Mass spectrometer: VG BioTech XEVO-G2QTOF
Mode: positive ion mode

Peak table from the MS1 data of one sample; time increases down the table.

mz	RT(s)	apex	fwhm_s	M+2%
113.017	424	1.7e2	2	-
283.172	424	1.6e2	2	-
365.145	424	1.6e2	2	-
188.956	424	1.5e2	2	-
197.154	424	1.3e2	2	-
214.089	425	2.8e2	4	-
188.960	425	1.9e2	1	-
169.088	425	1.8e2	1	-
214.092	425	2.3e2	3	-
112.521	425	1.8e2	2	-
530.315	425	1.7e2	1	-
130.048	425	1.3e2	5	-
147.931	425	1.3e2	3	-
469.250	425	1.9e2	3	-
148.059	425	1.5e2	4	-
514.315	425	1.4e2	1	-
267.176	425	1.4e2	1	-
184.983	426	2.7e2	2	-
185.156	426	1.7e2	3	-
153.126	426	1.5e2	2	-
167.141	426	1.4e2	2	-
139.982	426	1.1e2	2	-
139.987	426	2.2e2	3	-
113.059	426	1.9e2	3	-
183.138	426	1.6e2	1	-
190.956	426	1.4e2	2	-
532.341	426	1.4e2	2	-
184.986	426	3.6e2	14	-
171.151	426	1.4e2	3	-
89.508	426	1.2e2	5	-
169.977	426	3.1e2	4	-
267.172	426	2.0e2	1	-
147.119	426	1.7e2	2	-
156.987	426	1.5e2	3	-
260.167	426	1.3e2	5	-
90.505	426	2.8e2	7	-
91.503	426	1.6e2	2	-
469.272	427	1.5e2	1	-
487.274	427	1.2e2	1	-
469.263	427	1.8e2	4	-
131.534	427	1.5e2	2	-
130.050	427	1.4e2	1	-
158.002	427	2.0e2	4	-
485.251	428	1.9e2	3	-
295.232	428	1.5e2	3	-
167.147	428	1.2e2	4	-
253.218	428	1.2e2	3	-
199.172	428	1.8e2	3	-
186.957	428	1.8e2	1	-
504.302	428	1.4e2	3	-
308.092	428	1.8e2	2	-
147.114	428	1.4e2	1	-
255.158	428	1.4e2	4	-
141.984	428	1.4e2	4	-
507.309	430	1.3e2	1	-
153.129	430	1.3e2	3	-
534.343	431	2.2e2	3	-
527.230	431	1.9e2	3	-
506.318	431	2.5e2	2	-
527.252	431	2.2e2	1	-
534.336	431	1.8e2	3	-
195.995	431	1.4e2	5	-
184.989	431	2.2e2	2	-
471.284	432	2.8e2	2	-
532.326	432	1.3e2	4	-
163.038	432	3.2e2	2	-
110.020	432	3.1e2	10	-
452.256	432	2.2e2	2	-
139.992	432	1.7e2	2	-
185.154	432	1.4e2	4	-
171.105	432	3.4e2	2	-
142.123	432	2.9e2	6	-
130.964	432	1.7e2	2	-
486.304	433	3.4e2	4	-
147.932	433	1.5e2	3	-
515.313	433	3.8e2	2	-
416.228	433	2.2e2	4	-
509.215	433	1.8e2	3	-
148.062	433	1.8e2	3	-
156.991	433	1.4e2	5	-
509.226	434	1.7e2	4	-
487.292	434	3.4e2	2	-
186.982	434	1.6e2	3	-
253.215	434	1.4e2	3	-
975.486	434	1.3e2	3	-
182.985	434	1.1e2	4	-
281.156	435	1.9e2	3	-
139.988	435	2.4e2	9	-
171.137	435	1.2e2	2	-
188.961	435	1.3e2	3	-
158.959	436	3.6e2	2	-
153.129	436	1.4e2	1	-
512.298	436	1.8e2	5	-
190.958	436	1.6e2	2	-
90.508	437	1.9e2	3	-
139.985	437	1.5e2	1	-
113.016	437	2.0e2	4	-
488.300	437	1.3e2	3	-
142.125	437	2.2e2	3	-
204.138	437	1.7e2	3	-
102.034	437	1.6e2	2	-
147.076	437	1.3e2	1	-
140.995	437	1.2e2	4	-
130.967	438	1.5e2	4	-
253.213	440	1.3e2	3	-
113.020	440	1.2e2	3	-
251.202	440	1.4e2	3	-
223.984	440	1.3e2	6	-
131.532	440	1.2e2	3	-
169.979	440	2.6e2	4	-
130.049	440	1.9e2	5	-
169.976	440	1.8e2	5	-
230.247	440	1.2e2	1	-
308.092	441	1.2e2	1	-
283.168	441	3.0e2	4	-
112.518	441	1.9e2	4	-
197.152	441	1.5e2	1	-
188.958	441	2.5e2	3	-
295.230	441	2.1e2	3	-
228.267	441	1.2e2	1	-
130.967	442	1.5e2	3	-
186.976	442	1.2e2	2	-
184.988	442	3.4e2	2	-
436.243	442	2.3e2	2	-
312.207	442	1.3e2	1	-
284.619	442	3.6e2	2	-
471.268	442	2.4e2	1	-
514.307	442	1.6e2	1	-
165.986	442	1.5e2	4	-
269.210	442	1.2e2	2	-
268.183	443	1.5e2	4	-
149.932	443	1.7e2	2	-
190.960	443	1.3e2	9	-
471.280	444	3.8e2	1	-
294.193	444	1.9e2	1	-
153.126	444	1.8e2	6	-
305.128	444	1.5e2	3	-
453.284	444	1.3e2	3	-
527.240	444	3.1e2	4	-
182.983	444	1.2e2	5	-
284.612	444	2.9e2	4	-
312.201	444	2.7e2	2	-
128.950	444	1.8e2	6	-
199.174	444	1.5e2	5	-
139.988	445	3.3e2	1	-
534.342	445	2.0e2	3	-
199.165	445	1.3e2	2	-
163.041	445	2.0e2	2	-
150.027	445	2.0e2	4	-
223.094	446	1.7e2	5	-
156.992	446	1.6e2	11	-
113.019	446	1.4e2	2	-
223.989	447	1.8e2	11	-
253.217	447	1.5e2	7	-
245.086	447	1.2e2	4	-
130.969	447	1.2e2	3	-
182.961	447	1.7e2	6	-
178.059	449	1.9e2	6	-
295.227	449	1.8e2	7	-
185.153	449	1.2e2	5	-
195.992	449	1.2e2	5	-
102.034	450	1.6e2	5	-
148.060	450	1.8e2	8	-
182.965	450	1.6e2	1	-
432.240	450	1.4e2	2	-
130.051	450	2.0e2	6	-
537.252	450	1.6e2	4	-
251.203	450	1.3e2	2	-
186.980	450	1.2e2	5	-
184.985	450	3.2e2	5	-
186.983	450	1.3e2	1	-
387.171	451	1.7e2	4	-
185.157	451	1.6e2	2	-
581.324	451	1.5e2	2	-
158.004	451	1.4e2	2	-
186.954	451	2.2e2	4	-
91.503	451	1.4e2	2	-
153.122	451	1.2e2	2	-
580.336	451	3.2e2	4	-
90.506	452	3.6e2	2	-
130.048	452	2.0e2	3	-
149.929	452	1.4e2	1	-
674.373	452	1.3e2	3	-
497.264	452	1.6e2	1	-
141.983	452	1.3e2	2	-
156.988	452	1.7e2	2	-
128.948	452	1.3e2	2	-
171.151	452	1.3e2	3	-
171.994	452	1.3e2	1	-
153.127	452	2.6e2	1	-
163.038	452	2.5e2	1	-
147.928	453	1.4e2	2	-
130.968	453	1.7e2	1	-
581.336	453	1.7e2	3	-
435.251	453	1.5e2	3	-
251.208	453	1.4e2	2	-
316.285	453	3.7e2	2	-
112.518	453	2.5e2	2	-
496.276	453	1.7e2	1	-
158.002	453	1.3e2	9	-
